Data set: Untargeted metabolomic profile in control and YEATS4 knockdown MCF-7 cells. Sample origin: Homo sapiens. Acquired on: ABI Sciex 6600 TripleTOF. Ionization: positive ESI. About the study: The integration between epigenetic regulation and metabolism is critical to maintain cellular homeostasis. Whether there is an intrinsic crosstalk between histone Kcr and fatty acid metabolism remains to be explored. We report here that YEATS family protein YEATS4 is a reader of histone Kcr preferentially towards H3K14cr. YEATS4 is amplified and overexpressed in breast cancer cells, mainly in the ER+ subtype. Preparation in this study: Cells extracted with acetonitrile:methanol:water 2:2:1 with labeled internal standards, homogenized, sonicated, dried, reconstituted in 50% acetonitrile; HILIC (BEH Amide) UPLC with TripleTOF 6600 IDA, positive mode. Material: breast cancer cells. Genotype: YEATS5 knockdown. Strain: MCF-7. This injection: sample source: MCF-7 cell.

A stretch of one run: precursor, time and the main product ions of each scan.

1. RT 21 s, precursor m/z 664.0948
<pre>
56.9982  8
94.0813  8
240.7409  8
244.8224  8
302.3783  4
303.3272  4
304.7337  4
307.2213  4
309.2346  4
310.2239  4
310.6844  4
312.9501  4
313.2435  4
315.2190  4
315.3462  4
315.7706  4
317.8041  4
318.1700  4
338.3378  8
342.7855  4
343.7540  4
392.9519  8
394.3098  8
439.1734  12
495.2366  16
496.2535  12
520.8151  8
543.6017  8
551.2991  27
552.3026  46
562.8582  8
563.8689  12
572.6391  8
607.3640  23
608.3619  100
619.6686  8
</pre>

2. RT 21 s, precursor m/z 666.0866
<pre>
44.9656  3
156.0479  3
164.1056  3
244.7575  3
249.7917  3
262.7289  2
284.8033  3
373.0231  3
382.0836  3
389.0182  3
391.0054  3
438.9178  3
457.4615  3
464.4041  3
501.0617  3
509.0682  3
514.0937  6
514.1989  3
516.0648  3
526.0383  3
531.4285  3
533.0594  3
552.3521  6
554.3323  3
564.9144  3
593.3383  3
608.4131  3
610.4566  3
615.9692  3
636.0854  3
649.1207  3
652.8570  3
653.8269  3
664.0253  3
664.5107  3
666.0875  100
</pre>

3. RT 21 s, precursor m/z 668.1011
<pre>
77.1064  4
121.0240  4
156.0479  8
209.9887  4
229.9794  4
256.9725  4
293.0950  8
319.2966  4
359.0129  6
369.8434  4
372.9417  4
375.0099  17
377.0020  4
382.0396  4
390.2971  4
390.9998  36
392.0064  4
393.0172  6
409.0300  4
496.0316  22
502.0846  8
503.0739  28
511.0519  36
512.0532  4
514.0395  8
515.0788  4
516.0648  79
528.0258  12
529.0499  4
534.0852  6
622.0988  8
650.1057  6
651.0950  29
654.8406  6
666.1020  6
668.0984  100
</pre>

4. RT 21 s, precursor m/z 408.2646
<pre>
85.0588  67
91.0085  67
117.9804  67
121.0917  67
130.1484  67
135.1315  67
147.1955  67
149.0169  100
158.0745  67
172.0771  67
178.0079  67
199.1128  67
208.1808  67
218.9724  67
222.1049  67
225.0994  67
227.2636  33
227.9059  33
228.0630  33
238.8476  67
241.8061  67
250.9689  100
263.2305  67
271.7435  67
285.0824  67
291.2826  67
297.2150  67
304.3021  67
306.1705  100
324.1689  67
349.7281  67
358.7073  67
361.0614  67
364.0663  67
372.8330  67
390.2211  100
</pre>

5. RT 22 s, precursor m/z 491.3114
<pre>
57.0713  33
149.1011  26
205.1677  11
267.0496  7
271.1162  6
286.1497  2
323.1125  30
379.1800  100
435.2422  82
491.3103  21
</pre>

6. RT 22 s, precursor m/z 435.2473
<pre>
115.1328  33
149.0325  33
149.9415  33
185.0569  33
193.1326  33
196.9796  100
212.2717  33
223.9833  67
251.9977  33
252.1338  33
256.0946  33
267.0565  33
269.7919  33
276.2660  33
280.1149  33
290.7563  29
295.0496  29
297.2383  29
297.8346  29
312.3013  29
313.3652  29
314.9919  29
315.2463  29
315.9753  29
322.7311  33
337.0863  33
339.0372  29
341.3052  29
341.6662  29
342.2015  29
346.2718  29
349.3567  29
366.4027  33
379.1800  67
400.1510  33
409.0811  33
</pre>

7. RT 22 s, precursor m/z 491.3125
<pre>
52.0108  4
57.0723  25
121.0720  4
128.0193  4
136.0638  4
149.1028  22
175.0296  4
178.1746  4
186.2039  4
205.1657  13
231.0805  4
267.0496  9
271.1139  9
286.1425  4
296.7297  4
323.1226  39
325.8034  4
326.8798  4
327.3272  4
327.9250  4
328.3705  4
332.0044  4
375.6525  4
376.4374  4
379.1800  100
391.2444  4
408.9646  4
435.2480  87
440.1671  4
442.8247  4
446.9688  4
456.3260  4
464.9343  4
473.2836  4
474.4002  4
491.3166  22
</pre>

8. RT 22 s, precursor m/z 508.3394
<pre>
91.9753  12
135.0804  6
149.0994  12
155.0750  6
187.0525  6
205.1677  6
283.8862  6
307.7211  6
323.1200  12
350.0111  5
357.9752  6
373.4141  5
378.4469  5
379.1800  38
380.8402  5
381.9435  5
384.1825  5
384.8301  6
385.9723  5
386.2236  5
386.8342  5
386.9807  5
388.4557  5
389.3065  5
389.8668  5
392.2987  6
395.4532  5
412.1482  6
424.0418  6
430.2080  6
433.8945  6
435.2422  100
452.2313  6
474.3696  6
491.3228  29
494.9367  6
</pre>

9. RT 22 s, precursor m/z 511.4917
<pre>
80.0588  50
122.9409  50
156.9621  50
161.0807  50
182.8839  50
187.1063  50
194.8080  50
211.2389  50
224.2063  50
228.1481  50
229.2809  50
233.7694  50
245.0610  50
258.0324  50
263.0320  50
265.2567  50
266.3083  50
278.9001  50
288.1119  50
296.2167  50
307.7211  50
361.1864  50
369.3867  50
371.3503  50
374.2863  50
374.8766  50
375.7723  50
377.9440  50
379.2018  50
384.4304  50
386.0247  50
393.1732  100
396.8238  50
401.7353  50
435.2422  100
440.4708  100
</pre>

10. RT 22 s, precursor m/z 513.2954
<pre>
111.8629  20
119.9226  20
124.1093  40
133.0901  20
136.0720  20
147.0950  20
148.0818  20
154.9088  20
155.8653  20
172.0655  20
178.9464  20
188.2441  20
205.8204  20
213.1223  20
239.9900  20
247.8453  20
259.0335  20
259.9934  20
263.0912  20
283.2685  40
289.0167  20
295.8926  20
299.2819  20
350.6634  20
375.7369  20
378.2884  20
378.7094  20
383.1254  20
394.1240  20
398.8785  20
406.8783  20
412.0312  20
415.6822  20
423.8913  40
444.9536  40
513.2942  100
</pre>

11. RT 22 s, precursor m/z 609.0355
<pre>
57.9559  17
132.1013  9
134.8387  9
136.0687  43
145.8924  9
155.1958  9
157.0554  9
164.7958  9
171.9328  9
204.1042  9
255.8855  17
257.2294  9
285.0998  9
286.1853  9
300.1554  9
301.0301  9
301.2203  9
317.7490  9
331.8789  17
342.9793  9
353.3820  9
358.8931  100
420.3456  9
423.0931  9
424.7772  9
435.3301  9
437.3910  9
440.3115  9
446.9747  26
460.9700  9
461.8938  9
473.9687  76
474.9789  26
581.8918  17
582.8889  17
591.5937  17
</pre>

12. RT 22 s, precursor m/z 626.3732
<pre>
136.0638  100
138.8616  10
146.1148  10
163.8392  10
178.8619  10
183.8125  10
191.1689  10
196.1481  10
196.9540  10
199.7725  10
204.8638  10
206.0161  10
217.0445  10
221.0923  21
222.2745  21
223.0777  10
224.2126  10
224.8802  10
236.1995  10
248.2194  10
249.1901  10
281.0612  21
332.1248  10
336.3410  10
355.0907  10
359.8949  10
360.6711  10
371.1120  21
376.9856  10
390.7998  10
394.3947  10
398.0369  10
419.4644  10
425.3596  21
566.2982  21
589.3500  21
</pre>

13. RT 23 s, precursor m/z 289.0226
<pre>
133.0551  100
147.0318  100
164.0362  100
171.1308  100
173.9384  86
176.0558  86
177.9685  86
179.1478  86
180.0688  86
182.0448  100
183.0968  86
185.9679  86
186.9389  86
188.1841  86
188.8343  86
190.9995  100
198.0454  86
199.1029  86
199.9843  86
201.0549  86
204.1513  86
205.1082  86
205.8213  86
209.0475  100
209.1918  86
210.9128  86
211.1619  86
212.1125  86
213.1700  86
216.7798  86
216.9268  86
221.1342  86
221.9562  86
223.7814  86
254.9002  100
271.0744  100
</pre>

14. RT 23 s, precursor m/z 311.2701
<pre>
45.0674  10
57.0723  24
81.0730  24
101.0591  12
121.0658  12
127.1177  12
128.9608  12
136.0605  12
139.0720  12
149.1063  24
150.0723  12
153.0551  12
155.0750  12
168.1139  24
170.1756  12
177.1144  12
180.0536  12
181.0072  12
185.0569  12
188.0321  12
191.1184  12
193.8481  24
194.0281  12
196.9717  24
204.1002  12
219.1074  12
221.1174  12
223.9812  100
235.0583  12
236.1325  12
237.1443  24
246.9722  12
249.0903  12
251.0037  47
254.1529  12
265.1903  12
</pre>

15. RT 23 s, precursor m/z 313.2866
<pre>
45.0438  20
59.0534  40
65.0202  20
69.0551  20
81.0755  20
82.0821  20
83.0872  40
89.0540  20
91.0557  60
94.9110  20
127.1003  20
136.0654  100
140.0765  20
149.0273  40
168.0866  20
177.1687  20
182.2041  20
183.1120  20
184.0393  20
191.1417  20
192.0657  20
193.0623  20
196.0891  20
205.2059  17
206.1189  20
207.1250  17
221.9583  20
232.1135  17
232.2805  17
233.1124  20
256.8846  20
265.9438  20
278.1519  20
285.0808  20
298.7375  20
306.8318  20
</pre>

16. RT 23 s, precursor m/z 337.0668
<pre>
154.0930  2
182.0865  1
221.1341  1
255.0926  13
256.1014  2
257.1100  2
271.0838  2
337.0656  100
</pre>

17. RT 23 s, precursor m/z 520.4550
<pre>
51.0082  1
82.9899  1
99.0447  1
136.0704  1
141.8954  1
163.8105  1
203.0134  1
211.1715  1
214.8080  1
238.2645  1
255.0993  3
257.1100  1
292.2391  1
293.8365  1
308.2366  1
321.1903  1
327.9835  3
332.8833  1
337.0682  23
346.0992  1
351.3401  9
361.3093  1
377.3568  6
390.1916  1
391.3528  1
417.3831  9
418.3972  3
431.3952  1
435.4034  1
448.6818  1
449.8972  1
454.4066  1
464.3890  1
473.4548  46
475.3955  1
520.4543  100
</pre>

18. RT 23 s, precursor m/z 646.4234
<pre>
379.3332  27
473.4518  4
520.4576  10
548.4516  100
566.4587  5
</pre>

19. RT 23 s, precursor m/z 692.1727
<pre>
155.0610  5
177.0602  5
206.9773  5
208.2267  10
216.1861  5
239.1786  5
241.1235  5
250.9992  10
263.1346  5
266.2762  5
280.2654  5
296.0329  5
304.1274  5
318.3004  5
331.0832  5
333.3604  5
334.0895  5
337.1327  5
351.3401  10
379.3360  33
398.9122  5
402.1495  5
407.1278  5
413.1845  5
413.4160  5
431.9383  10
457.3022  5
466.3232  5
467.8479  5
473.4426  5
514.2307  5
520.4768  10
521.4455  5
528.6750  5
548.4418  100
692.1663  29
</pre>

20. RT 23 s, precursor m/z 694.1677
<pre>
150.8773  1
155.8355  1
193.0740  2
197.2183  1
198.0719  1
207.0764  1
215.9774  1
251.7613  1
254.0768  1
292.9868  1
301.8231  1
314.1693  1
318.1049  1
328.3832  1
328.7730  1
367.1375  1
367.8272  1
374.1613  1
383.2355  1
387.7939  1
394.9726  1
395.2492  2
451.0814  2
464.0589  1
469.8959  1
472.0981  2
475.6714  1
486.1715  1
491.2231  1
512.3171  2
523.2121  1
544.5486  1
578.1721  3
606.1827  2
684.1699  2
694.1718  100
</pre>

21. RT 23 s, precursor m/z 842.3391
<pre>
430.8174  4
473.9778  100
694.1570  14
775.6838  4
824.4171  4
</pre>

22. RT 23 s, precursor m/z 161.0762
<pre>
41.0631  43
61.9920  43
65.8829  43
67.0250  100
68.0309  43
69.0337  43
69.8781  43
77.0327  100
91.0501  100
92.0168  50
104.0238  50
106.0589  50
117.0526  50
118.0583  100
119.0544  100
125.9882  43
126.0987  43
130.0555  43
131.0429  43
132.0277  43
132.8768  43
133.1345  43
134.0669  43
135.0972  43
136.9690  43
137.8833  43
138.0451  43
141.0498  43
142.1300  43
143.0479  43
143.8120  43
144.0261  50
144.8757  43
145.0686  43
146.0978  43
156.0614  50
</pre>

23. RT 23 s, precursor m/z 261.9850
<pre>
77.0422  100
80.9314  100
93.0676  100
110.0200  100
112.0384  100
115.9183  100
119.0593  100
123.0781  100
135.1163  100
136.0376  100
142.0344  100
148.0801  100
163.0128  100
182.0239  86
182.1624  86
183.0340  86
183.8163  86
185.1755  86
186.1789  86
187.2120  86
188.0841  86
188.8810  86
188.9853  86
190.1056  86
190.9921  86
191.9255  86
192.8963  86
193.0467  86
197.0526  86
197.8326  86
198.2202  86
199.9752  86
207.0421  100
217.1087  100
234.0961  100
249.7517  100
</pre>

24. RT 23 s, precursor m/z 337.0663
<pre>
43.0526  1
71.0832  1
81.0718  2
93.0635  1
118.9979  1
123.1202  1
154.0948  1
157.0502  1
163.1474  1
170.1060  1
177.0751  1
182.0884  1
196.8455  1
215.0470  1
220.7622  1
221.0965  1
226.2099  1
234.8364  1
234.9699  1
239.1200  1
241.9928  1
244.2125  1
245.0500  1
245.2128  1
246.9611  1
247.9559  1
252.0691  1
255.0881  16
256.1149  2
257.1054  4
265.1468  1
271.0653  1
273.0890  1
278.1238  1
326.1383  1
337.0630  100
</pre>

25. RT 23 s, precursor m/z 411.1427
<pre>
49.9886  26
81.0869  13
160.1385  13
161.0789  13
220.7852  13
232.2077  13
249.0681  11
251.2219  11
252.2856  11
253.1904  13
253.7498  11
255.0926  13
256.0879  11
256.9319  11
257.0987  13
279.1161  26
281.8817  11
288.1453  11
288.8662  11
289.0669  26
290.0737  11
291.1039  11
291.6844  11
293.7619  11
294.1546  11
295.1727  11
298.0117  11
298.3733  11
299.8949  11
300.3697  11
301.0569  11
337.0708  100
339.1071  13
365.3248  13
383.1007  13
408.2657  13
</pre>

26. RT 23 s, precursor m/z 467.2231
<pre>
72.0533  25
101.0619  25
140.0233  25
157.0325  25
167.0278  25
172.0968  25
182.8402  25
198.9728  50
223.0735  25
236.9604  25
240.2928  25
247.2616  25
248.0843  25
273.1959  25
311.1079  25
311.2814  21
312.7510  21
334.2437  25
350.1636  21
351.0978  21
353.3635  21
353.7916  21
354.1009  21
354.3866  21
354.9768  21
355.1039  75
357.0903  21
359.7349  21
359.9189  21
361.9454  21
365.0132  21
366.0128  21
411.1075  25
424.3747  25
458.2433  25
467.2250  100
</pre>

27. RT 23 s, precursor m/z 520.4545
<pre>
46.0673  3
112.1530  2
132.0577  2
133.0836  2
135.0869  3
149.0514  2
176.8508  2
198.2361  2
219.9403  2
223.1449  2
251.0237  2
267.7528  2
275.2462  2
288.2956  2
308.8538  2
323.2413  2
325.7780  2
351.3348  5
355.0827  2
363.1602  2
363.3156  2
370.4138  2
374.6508  2
377.3541  3
389.3647  2
403.3143  2
417.3917  8
418.3914  2
419.2687  2
422.3245  2
431.2405  2
433.7365  2
436.2983  2
473.4487  47
475.3128  3
520.4511  100
</pre>

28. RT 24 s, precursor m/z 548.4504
<pre>
46.0463  7
73.0421  7
74.0992  15
82.9298  7
85.1041  7
92.8941  7
107.9178  7
123.1155  7
146.9706  7
217.1956  7
223.9434  7
291.2046  7
296.8314  7
349.9269  7
351.3506  7
361.7235  7
363.1790  22
379.3332  100
385.4148  7
391.2138  7
392.3126  6
392.4713  6
393.7307  6
394.1352  6
417.3945  15
419.2658  7
439.1328  7
471.5272  7
473.4609  15
474.2808  7
475.3250  7
478.3264  7
501.4362  15
518.8653  7
520.4608  49
548.4451  65
</pre>

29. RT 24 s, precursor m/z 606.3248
<pre>
56.9524  5
123.0984  5
132.1046  10
146.0401  5
168.9331  10
179.8537  5
197.2401  5
203.1797  5
213.1695  14
225.9648  5
247.7767  5
253.1994  5
255.2183  5
257.8790  5
293.0277  5
295.1244  5
314.9070  10
333.8687  5
363.3183  10
364.1545  5
365.3436  5
369.8488  5
379.3387  14
381.3285  24
383.3510  5
415.0349  5
419.2658  5
420.2592  10
478.1850  10
479.1566  5
491.8275  5
548.4516  10
561.2960  100
579.3080  69
588.3235  33
606.3177  51
</pre>

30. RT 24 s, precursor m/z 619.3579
<pre>
81.0730  15
95.0891  15
110.9907  15
115.0062  15
120.9745  29
121.1122  15
135.1147  29
147.1222  29
150.0482  15
151.1468  15
152.8187  15
161.1378  29
165.1677  15
175.1504  15
182.7946  15
186.0543  15
189.1611  15
215.1912  15
223.9833  15
228.0229  15
229.1937  15
251.0015  59
257.2429  15
262.9545  29
268.7702  15
289.8679  15
347.1877  15
348.1284  15
349.0599  15
366.8925  15
369.3543  100
387.1826  15
521.4519  44
561.3127  29
579.3317  29
606.3177  59
</pre>

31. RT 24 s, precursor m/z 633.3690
<pre>
109.1080  4
127.1177  6
133.1015  4
149.1337  4
161.1413  6
189.1689  4
203.1837  4
215.1871  4
223.9854  4
250.9992  49
265.0095  20
283.2638  4
363.3076  4
365.3328  14
369.3813  4
381.3340  6
383.3538  21
543.1622  4
559.2668  4
561.2960  23
577.3073  4
579.3046  16
588.3134  46
592.3391  4
604.3157  4
606.3212  100
615.3275  8
</pre>

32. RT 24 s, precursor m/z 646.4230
<pre>
55.0813  2
138.1421  2
157.9426  2
203.0975  2
215.1150  2
219.2114  2
250.9948  4
262.9021  2
265.0072  4
267.7735  2
287.0180  2
312.9524  2
326.2271  2
347.0227  2
350.3188  2
351.3322  2
365.3355  6
369.3840  4
379.3387  50
381.9188  2
382.1577  2
383.3593  2
384.9348  2
423.1885  2
429.1039  2
429.4009  2
455.3478  2
459.0650  2
488.8929  2
501.4519  2
520.4447  6
548.4516  100
566.4653  4
579.3182  6
588.3167  6
606.3350  8
</pre>

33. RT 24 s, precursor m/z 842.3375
<pre>
136.8732  14
189.0974  14
207.0522  14
208.0402  14
252.2052  28
323.1175  14
325.0656  14
325.2658  14
335.6660  14
346.2744  14
353.7704  14
368.2505  14
379.3442  42
444.2128  14
473.9748  56
516.4033  14
537.4031  14
548.4418  100
556.0244  12
557.8320  12
558.2769  12
559.2236  12
560.0547  12
560.2144  12
628.6744  14
632.3868  14
633.9039  14
658.5357  14
664.5288  14
705.7165  14
724.3444  14
767.0266  14
816.6597  14
829.0682  14
835.0598  14
842.3411  28
</pre>

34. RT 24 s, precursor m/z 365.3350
<pre>
45.0294  22
67.0515  22
69.0675  33
81.0681  22
91.0514  22
95.0803  22
105.0598  22
109.0935  22
117.0633  11
121.0978  22
123.0823  11
131.0783  11
133.0907  22
135.1070  33
144.8892  11
145.0991  22
147.1085  33
149.1267  22
151.0826  11
157.0919  22
159.1169  11
161.1227  100
163.1483  11
171.1180  11
173.1257  22
175.1378  22
177.1558  11
185.1256  11
187.1522  22
201.1605  22
213.1535  22
215.1690  22
255.2077  33
257.2164  22
265.1332  22
269.2242  22
</pre>

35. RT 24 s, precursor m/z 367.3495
<pre>
57.0723  40
69.0726  40
81.0730  60
95.0918  40
105.0680  60
109.1065  60
111.1195  40
121.1013  40
129.0597  20
131.0905  40
133.1079  40
135.1228  40
142.0829  20
145.1058  100
147.1222  60
148.1246  20
149.1320  60
157.0748  20
159.1282  40
161.1413  60
163.1546  20
171.1174  20
173.1345  60
175.1523  80
176.1469  80
199.1612  40
204.1423  20
213.1695  40
215.1809  20
217.1998  20
219.2177  60
231.0335  20
257.2361  40
321.1299  40
365.3301  60
367.3529  60
</pre>

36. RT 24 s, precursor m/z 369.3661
<pre>
43.0535  19
55.0541  19
57.0713  19
69.0715  25
71.0891  19
81.0705  59
83.0847  25
93.0730  19
95.0877  71
97.1032  32
105.0767  19
107.0872  19
109.1051  88
111.1210  25
119.0900  19
121.1029  32
123.1218  44
125.1369  13
133.1063  25
135.1212  78
145.1126  19
147.1188  100
148.1246  13
149.1372  25
151.1519  13
161.1378  85
175.1523  56
187.1543  19
201.1714  25
215.1871  19
219.2218  19
229.2043  32
243.2187  19
259.2462  25
273.2679  19
287.2800  19
</pre>

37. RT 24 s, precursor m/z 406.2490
<pre>
57.0723  100
71.8793  20
91.0584  20
92.8847  20
95.0877  20
97.0797  20
107.0887  20
109.1095  20
119.0930  20
135.1261  20
136.0605  20
147.1308  20
153.8995  20
161.1324  40
187.1082  20
199.1771  20
203.1897  20
220.1196  40
238.1257  20
239.2352  20
241.8267  20
268.7011  17
268.8347  17
269.2013  17
270.2122  17
271.1393  17
271.2620  17
285.1639  20
304.1789  60
308.9846  20
322.1936  60
330.2322  20
364.2109  20
369.3651  40
388.2480  20
393.1983  20
</pre>

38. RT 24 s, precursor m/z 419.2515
<pre>
57.0702  19
71.0891  34
85.1054  19
89.0619  4
107.0756  4
117.0528  4
126.9387  4
149.0291  19
155.0383  4
186.1540  4
187.0871  4
194.2044  4
232.9836  4
249.1191  4
251.0549  58
253.9312  4
258.0731  4
268.3326  3
272.0125  3
272.2304  3
273.1819  3
273.9327  3
306.1823  4
307.1223  100
320.2918  4
322.1835  4
332.3630  4
361.9400  4
363.1844  60
364.2109  4
378.0315  4
378.2200  4
384.0392  4
402.0706  4
406.6657  4
406.9095  4
</pre>

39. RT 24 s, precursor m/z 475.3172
<pre>
251.0549  7
307.1223  28
363.1870  100
419.2456  9
</pre>

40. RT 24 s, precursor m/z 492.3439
<pre>
251.0527  4
307.1248  16
363.1844  100
419.2485  53
475.3189  12
</pre>
